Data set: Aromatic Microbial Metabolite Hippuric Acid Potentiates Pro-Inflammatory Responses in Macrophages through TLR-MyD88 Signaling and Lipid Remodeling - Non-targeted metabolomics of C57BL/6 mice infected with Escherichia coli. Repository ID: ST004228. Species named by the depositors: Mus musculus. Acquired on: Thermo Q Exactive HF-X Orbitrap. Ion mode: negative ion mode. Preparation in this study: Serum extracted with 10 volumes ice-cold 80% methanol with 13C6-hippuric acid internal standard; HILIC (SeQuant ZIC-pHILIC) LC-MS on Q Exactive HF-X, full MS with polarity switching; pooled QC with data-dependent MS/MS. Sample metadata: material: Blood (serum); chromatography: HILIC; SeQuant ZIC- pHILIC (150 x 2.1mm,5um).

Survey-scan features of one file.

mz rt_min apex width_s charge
155.071 1.62 5.1e5 30 -
257.140 1.62 1.3e5 30 -
299.150 1.62 1.0e5 40 -
76.970 1.64 6.6e5 33 -
151.076 1.64 1.1e5 34 -
329.161 1.64 9.8e4 18 -
315.145 1.66 1.0e5 28 -
285.135 1.66 9.9e4 38 -
165.056 1.66 9.1e4 32 -
87.045 1.67 5.5e6 6 -
243.124 1.67 1.7e5 35 -
285.207 1.67 1.5e5 17 -
229.145 1.67 1.1e5 32 -
219.176 1.69 5.3e6 8 -
166.994 1.69 1.0e6 362 -
227.129 1.69 1.7e5 36 -
227.093 1.69 1.7e5 37 -
111.045 1.69 1.7e5 39 -
317.161 1.69 1.2e5 25 -
153.056 1.69 1.0e5 27 -
211.098 1.71 1.4e5 24 -
225.113 1.71 1.4e5 23 -
142.100 1.73 1.6e5 10 -
137.061 1.73 1.4e5 20 -
87.045 1.75 5.8e6 8 -
129.092 1.75 4.4e6 7 -
93.001 1.75 1.3e6 20 -
99.045 1.75 5.6e5 34 -
167.038 1.75 2.9e5 17 -
153.092 1.75 1.6e5 37 -
255.124 1.75 1.1e5 25 -
257.103 1.75 9.4e4 25 -
116.043 1.75 9.0e4 34 -
185.082 1.77 4.7e5 25 -
113.061 1.77 4.0e5 34 -
241.108 1.77 2.7e5 19 -
109.029 1.77 1.1e5 21 -
137.024 1.79 1.0e5 54 -
129.092 1.81 3.9e6 19 -
112.986 1.81 3.8e6 11 -
89.024 1.81 2.1e6 26 1
407.007 1.81 5.5e5 15 -
199.098 1.81 2.8e5 27 -
300.182 1.81 2.5e5 10 -
302.985 1.81 1.5e5 14 -
259.119 1.81 1.2e5 35 -
174.957 1.81 1.1e5 9 -
301.006 1.81 9.7e4 24 -
87.045 1.83 5.7e6 11 -
203.093 1.84 2.4e5 16 -
199.007 1.84 1.0e5 12 -
225.008 1.86 7.9e5 12 -
226.988 1.86 2.1e5 8 -
149.061 1.86 2.0e5 38 -
227.005 1.86 9.7e4 10 -
127.040 1.90 2.4e5 30 -
226.007 1.90 1.2e5 11 -
135.045 1.92 1.9e6 7 1
139.076 1.92 2.8e5 17 -
213.077 1.92 1.1e5 23 -
237.125 1.94 4.9e6 36 -
167.020 1.94 4.1e5 6 -
74.991 1.94 3.7e5 108 -
411.090 1.94 9.3e4 26 -
197.082 1.94 9.3e4 32 -
85.030 1.96 3.1e6 5 -
183.067 1.96 2.5e6 9 1
117.056 1.96 1.3e6 5 -
173.046 1.96 6.7e5 6 -
159.066 1.96 6.5e5 7 -
170.082 1.96 5.0e5 3 -
157.051 1.96 5.0e5 8 -
97.066 1.96 4.8e5 6 -
316.140 1.96 4.6e5 5 -
178.051 1.96 3.4e5 6 -
215.093 1.96 3.1e5 33 -
143.035 1.96 2.9e5 6 -
135.012 1.96 2.6e5 9 -
226.109 1.96 2.5e5 6 -
257.176 1.96 2.5e5 6 -
245.103 1.96 2.2e5 12 -
201.077 1.96 2.2e5 19 -
233.103 1.96 2.0e5 5 -
217.108 1.96 1.9e5 18 -
231.088 1.96 1.7e5 7 -
199.061 1.96 1.7e5 9 -
105.970 1.96 1.6e5 8 -
125.061 1.96 1.6e5 10 -
185.046 1.96 1.5e5 6 -
201.113 1.96 1.5e5 37 -
167.054 1.96 1.2e5 12 -
158.082 1.96 1.2e5 6 -
169.051 1.96 1.0e5 27 -
215.129 1.96 9.1e4 49 -
73.030 1.98 4.8e6 39 -
93.001 1.98 1.5e6 58 -
116.929 1.98 1.2e6 7 -
358.037 1.98 6.0e5 8 -
100.986 1.98 4.2e5 16 -
156.067 1.98 4.0e5 5 -
139.007 1.98 3.6e5 5 -
194.049 1.98 3.4e5 3 -
179.012 1.98 3.2e5 17 -
323.162 1.98 2.7e5 3 -
137.036 1.98 2.4e5 7 -
187.061 1.98 2.4e5 7 -
187.098 1.98 2.0e5 39 -
271.119 1.98 1.3e5 30 -
243.088 1.98 1.3e5 12 -
136.991 1.98 1.3e5 5 -
79.957 1.98 1.2e5 8 -
242.007 1.98 1.1e5 7 -
125.900 1.98 1.0e5 17 -
117.929 1.98 1.0e5 16 -
150.004 1.98 9.2e4 20 -
170.997 1.99 2.1e6 6 1
174.957 1.99 1.6e6 5 -
188.093 1.99 1.0e6 9 1
96.970 1.99 9.4e5 24 -
244.119 1.99 5.1e5 8 -
156.946 1.99 3.0e5 8 -
310.130 1.99 2.8e5 9 -
140.072 1.99 2.8e5 14 -
189.077 1.99 2.7e5 9 -
123.022 1.99 2.3e5 10 -
78.959 1.99 1.8e5 9 -
308.058 1.99 1.6e5 14 -
105.936 1.99 1.5e5 20 -
146.046 1.99 1.2e5 7 -
229.072 1.99 1.1e5 17 -
167.053 1.99 1.1e5 36 -
192.103 1.99 1.0e5 17 -
86.975 1.99 1.0e5 7 -
402.177 1.99 9.5e4 9 -
169.098 2.01 2.9e6 10 1
137.987 2.01 6.1e5 11 -
128.035 2.01 4.4e5 21 -
242.104 2.01 4.3e5 12 1
123.902 2.01 3.6e5 17 -
147.030 2.01 3.3e5 8 -
237.092 2.01 3.2e5 9 -
178.903 2.01 1.9e5 9 -
272.884 2.01 1.7e5 9 -
234.924 2.01 1.5e5 9 -
195.906 2.01 1.0e5 9 -
343.064 2.03 2.9e5 10 -
184.062 2.03 2.2e5 10 -
215.056 2.03 1.7e5 18 -
161.046 2.03 1.6e5 11 -
380.186 2.03 1.3e5 7 -
96.960 2.03 1.0e5 46 -
219.176 2.05 5.1e6 19 -
84.009 2.05 1.6e6 32 -
377.142 2.05 4.6e5 19 -
206.047 2.05 3.9e5 24 -
95.976 2.05 1.6e5 14 -
125.900 2.05 1.5e5 10 -
127.026 2.05 9.5e4 6 -
240.871 2.05 9.3e4 6 -
172.993 2.05 9.2e4 15 -
77.013 2.07 1.6e6 4 -
173.957 2.07 2.1e5 19 -
110.976 2.07 1.5e5 18 -
79.957 2.07 1.4e5 11 -
254.070 2.07 1.1e5 19 -
235.954 2.09 2.3e5 18 -
89.043 2.09 1.1e5 13 -
362.058 2.09 9.4e4 11 -
210.932 2.09 9.3e4 11 -
232.925 2.11 3.9e5 16 -
154.947 2.11 3.4e5 16 -
91.022 2.11 1.7e5 8 -
470.009 2.13 2.3e5 27 -
395.090 2.13 9.3e4 10 -
250.037 2.14 2.5e5 21 -
298.914 2.14 2.3e5 36 -
208.935 2.14 2.0e5 15 -
220.936 2.14 1.3e5 44 -
178.054 2.14 9.8e4 24 -
87.045 2.16 4.6e6 6 -
355.098 2.16 2.8e5 24 -
94.982 2.16 2.1e5 11 -
76.988 2.16 1.6e5 6 -
474.843 2.16 8.9e4 15 -
121.029 2.18 5.7e6 6 -
172.958 2.18 2.4e6 19 -
358.881 2.18 1.8e5 12 -
84.009 2.20 2.2e6 15 1
337.898 2.20 1.5e5 13 -
396.865 2.20 1.5e5 30 -
153.039 2.20 1.0e5 11 -
168.059 2.20 9.7e4 41 -
276.932 2.24 3.4e5 45 -
100.986 2.24 2.8e5 24 -
184.071 2.26 4.9e6 19 -
392.032 2.26 1.5e5 38 -
86.000 2.28 4.7e5 179 -
184.961 2.28 1.2e5 50 -
88.004 2.28 9.6e4 16 -
76.988 2.29 1.3e5 25 -
